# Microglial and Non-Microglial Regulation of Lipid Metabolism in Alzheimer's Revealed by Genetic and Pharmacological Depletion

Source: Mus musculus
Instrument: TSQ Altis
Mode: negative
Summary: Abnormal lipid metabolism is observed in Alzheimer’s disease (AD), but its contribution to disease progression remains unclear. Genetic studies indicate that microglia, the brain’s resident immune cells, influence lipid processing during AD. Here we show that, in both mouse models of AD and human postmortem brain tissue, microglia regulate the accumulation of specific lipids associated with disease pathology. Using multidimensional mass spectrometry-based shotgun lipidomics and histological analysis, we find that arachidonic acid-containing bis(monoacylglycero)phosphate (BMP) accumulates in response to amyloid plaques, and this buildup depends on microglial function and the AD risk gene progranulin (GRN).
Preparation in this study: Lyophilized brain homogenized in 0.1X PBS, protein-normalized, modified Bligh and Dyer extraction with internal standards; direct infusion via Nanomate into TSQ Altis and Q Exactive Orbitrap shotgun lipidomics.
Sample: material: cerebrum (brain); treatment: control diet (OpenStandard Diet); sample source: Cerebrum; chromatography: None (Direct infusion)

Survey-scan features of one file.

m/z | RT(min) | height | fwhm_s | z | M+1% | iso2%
770.8 | 0.20 | 7.3e4 | 8 | - | - | -
943.5 | 0.20 | 6.9e4 | 11 | - | - | -
842.9 | 0.20 | 6.7e4 | 8 | - | - | -
853.3 | 0.20 | 6.6e4 | 8 | - | - | -
936.6 | 0.20 | 5.6e4 | 26 | - | - | -
995.2 | 0.20 | 4.9e4 | 7 | - | - | -
985.4 | 0.20 | 4.7e4 | 6 | - | - | -
997.8 | 0.20 | 4.7e4 | 10 | - | - | -
991.6 | 0.20 | 4.7e4 | 24 | - | - | -
923.4 | 0.20 | 4.2e4 | 6 | - | - | -
969.9 | 0.20 | 4.1e4 | 9 | - | - | -
818.2 | 0.21 | 1.0e5 | 6 | - | - | -
682.8 | 0.21 | 8.8e4 | 6 | - | - | -
602.7 | 0.21 | 8.2e4 | 11 | - | - | -
831.8 | 0.21 | 7.9e4 | 5 | - | - | -
734.4 | 0.21 | 7.5e4 | 8 | 1 | 73 | -
960.2 | 0.21 | 7.2e4 | 5 | - | - | -
813.9 | 0.21 | 6.9e4 | 18 | - | - | -
731.3 | 0.21 | 6.9e4 | 10 | - | - | -
606.4 | 0.21 | 6.6e4 | 8 | - | - | -
801.0 | 0.21 | 6.5e4 | 8 | - | - | -
620.6 | 0.21 | 6.3e4 | 10 | - | - | -
741.6 | 0.21 | 5.9e4 | 9 | - | - | -
866.1 | 0.21 | 5.9e4 | 15 | - | - | -
699.2 | 0.21 | 5.7e4 | 10 | - | - | -
925.8 | 0.21 | 4.2e4 | 9 | - | - | -
886.8 | 0.23 | 8.6e4 | 7 | - | - | -
675.6 | 0.23 | 7.7e4 | 14 | - | - | -
700.2 | 0.23 | 7.6e4 | 11 | - | - | -
902.6 | 0.23 | 7.3e4 | 6 | - | - | -
760.8 | 0.23 | 6.9e4 | 33 | - | - | -
937.5 | 0.23 | 6.4e4 | 4 | 1 | 87 | -
958.1 | 0.23 | 6.2e4 | 12 | 1 | 74 | -
927.9 | 0.23 | 6.0e4 | 17 | - | - | -
737.8 | 0.23 | 6.0e4 | 10 | - | - | -
980.0 | 0.23 | 5.3e4 | 10 | - | - | -
955.2 | 0.23 | 4.5e4 | 7 | 1 | 95 | -
995.8 | 0.23 | 3.7e4 | 6 | - | - | -
628.8 | 0.24 | 9.1e4 | 22 | - | - | -
908.3 | 0.24 | 6.4e4 | 14 | - | - | -
758.7 | 0.24 | 6.3e4 | 15 | - | - | -
641.9 | 0.24 | 6.3e4 | 13 | - | - | -
645.3 | 0.24 | 6.0e4 | 10 | - | - | -
883.3 | 0.24 | 6.0e4 | 9 | - | - | -
773.6 | 0.24 | 5.9e4 | 6 | - | - | -
697.8 | 0.24 | 5.5e4 | 6 | - | - | -
841.9 | 0.24 | 5.2e4 | 5 | - | - | -
653.6 | 0.24 | 5.1e4 | 14 | - | - | -
976.3 | 0.24 | 4.9e4 | 14 | - | - | -
895.9 | 0.24 | 3.7e4 | 10 | - | - | -
833.6 | 0.25 | 1.2e5 | 6 | - | - | -
600.4 | 0.25 | 1.1e5 | 19 | - | - | -
625.1 | 0.25 | 8.0e4 | 15 | - | - | -
761.3 | 0.25 | 7.5e4 | 7 | - | - | -
772.8 | 0.25 | 6.6e4 | 12 | - | - | -
794.1 | 0.25 | 6.3e4 | 6 | - | - | -
713.6 | 0.25 | 6.2e4 | 6 | - | - | -
798.3 | 0.25 | 5.8e4 | 11 | - | - | -
846.0 | 0.25 | 5.7e4 | 20 | - | - | -
723.4 | 0.25 | 5.5e4 | 6 | - | - | -
982.4 | 0.25 | 4.6e4 | 9 | - | - | -
820.7 | 0.27 | 7.7e4 | 9 | - | - | -
635.5 | 0.27 | 7.2e4 | 9 | - | - | -
810.0 | 0.27 | 7.1e4 | 19 | 1 | 73 | -
782.0 | 0.27 | 7.0e4 | 11 | - | - | -
666.2 | 0.27 | 6.9e4 | 8 | - | - | -
682.2 | 0.27 | 6.4e4 | 7 | - | - | -
753.8 | 0.27 | 5.2e4 | 10 | - | - | -
829.7 | 0.27 | 3.9e4 | 3 | - | - | -
707.7 | 0.28 | 8.3e4 | 6 | - | - | -
679.1 | 0.28 | 7.6e4 | 6 | - | - | -
639.9 | 0.28 | 7.3e4 | 6 | - | - | -
674.0 | 0.28 | 6.9e4 | 10 | - | - | -
677.6 | 0.28 | 6.9e4 | 7 | - | - | -
850.7 | 0.28 | 6.0e4 | 15 | - | - | -
911.5 | 0.28 | 5.5e4 | 5 | - | - | -
897.4 | 0.28 | 5.3e4 | 10 | - | - | -
826.4 | 0.28 | 5.2e4 | 11 | - | - | -
903.6 | 0.28 | 3.4e4 | 7 | - | - | -
728.0 | 0.29 | 8.3e4 | 6 | - | - | -
795.0 | 0.29 | 7.9e4 | 6 | - | - | -
804.2 | 0.29 | 7.8e4 | 12 | - | - | -
676.4 | 0.29 | 7.3e4 | 14 | - | - | -
668.7 | 0.29 | 5.5e4 | 15 | - | - | -
988.2 | 0.29 | 5.4e4 | 5 | 1 | 92 | -
733.9 | 0.29 | 5.3e4 | 5 | - | - | -
852.9 | 0.29 | 5.3e4 | 14 | - | - | -
909.6 | 0.29 | 4.9e4 | 30 | - | - | -
904.4 | 0.29 | 4.6e4 | 8 | - | - | -
924.9 | 0.29 | 4.6e4 | 13 | - | - | -
985.1 | 0.29 | 4.5e4 | 12 | - | - | -
859.4 | 0.29 | 4.1e4 | 4 | - | - | -
762.4 | 0.31 | 1.3e5 | 24 | - | - | -
719.5 | 0.31 | 7.6e4 | 6 | - | - | -
786.8 | 0.31 | 7.4e4 | 13 | - | - | -
642.4 | 0.31 | 7.3e4 | 11 | - | - | -
693.9 | 0.31 | 7.0e4 | 6 | - | - | -
679.7 | 0.31 | 6.5e4 | 7 | - | - | -
980.3 | 0.31 | 5.2e4 | 17 | - | - | -
643.6 | 0.31 | 5.1e4 | 11 | - | - | -
